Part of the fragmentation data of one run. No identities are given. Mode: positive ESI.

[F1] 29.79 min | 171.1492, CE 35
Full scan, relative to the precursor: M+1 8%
89.115 : 100, 143.143 : 30, 153.134 : 26, 130.149 : 6

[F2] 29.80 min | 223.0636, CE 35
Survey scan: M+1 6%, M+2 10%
207.088 : 100, 209.089 : 10

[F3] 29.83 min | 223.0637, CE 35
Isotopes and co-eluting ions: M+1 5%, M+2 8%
207.059 : 100, 209.176 : 8

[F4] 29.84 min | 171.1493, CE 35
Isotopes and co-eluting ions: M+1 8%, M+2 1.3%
89.095 : 100, 153.136 : 14, 130.044 : 5

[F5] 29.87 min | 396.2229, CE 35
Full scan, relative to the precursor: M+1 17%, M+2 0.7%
360.863 : 100, 342.983 : 75, 230.911 : 73, 360.088 : 31, 248.937 : 24, 127.163 : 13, 342.213 : 9, 212.886 : 4, 266.184 : 3, 377.219 : 3

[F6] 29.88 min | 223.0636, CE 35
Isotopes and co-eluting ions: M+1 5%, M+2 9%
207.102 : 100, 208.998 : 9

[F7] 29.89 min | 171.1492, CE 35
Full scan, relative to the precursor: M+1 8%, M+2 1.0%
153.158 : 100, 130.096 : 50, 128.998 : 19, 135.011 : 16, 83.116 : 9, 98.969 : 5, 101.105 : 5, 161.833 : 4, 126.168 : 3, 156.157 : 3

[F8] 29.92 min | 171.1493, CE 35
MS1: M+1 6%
130.130 : 100, 143.085 : 56, 129.157 : 34, 125.151 : 24, 149.975 : 20, 126.880 : 11, 138.981 : 8, 86.957 : 6, 113.144 : 6, 128.080 : 5, 141.075 : 5, 60.043 : 3

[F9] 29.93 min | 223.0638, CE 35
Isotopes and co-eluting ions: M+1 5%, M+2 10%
207.098 : 100, 209.105 : 9

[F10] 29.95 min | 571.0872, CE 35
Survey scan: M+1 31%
419.084 : 100, 393.043 : 25, 420.099 : 17, 435.090 : 5, 529.049 : 5, 394.155 : 4, 445.130 : 4, 553.106 : 3

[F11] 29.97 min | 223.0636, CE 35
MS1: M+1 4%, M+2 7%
207.037 : 100, 209.054 : 10

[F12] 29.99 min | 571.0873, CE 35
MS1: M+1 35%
419.120 : 100, 393.139 : 26, 420.094 : 20, 435.066 : 6, 394.074 : 5, 529.169 : 4, 421.156 : 4

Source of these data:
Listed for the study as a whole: Physcomitrium patens, blank sample
Acquired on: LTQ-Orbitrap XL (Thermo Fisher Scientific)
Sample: organism: Physcomitrium patens; tissue: gametophore; treatment: control; strain: Gransden
Data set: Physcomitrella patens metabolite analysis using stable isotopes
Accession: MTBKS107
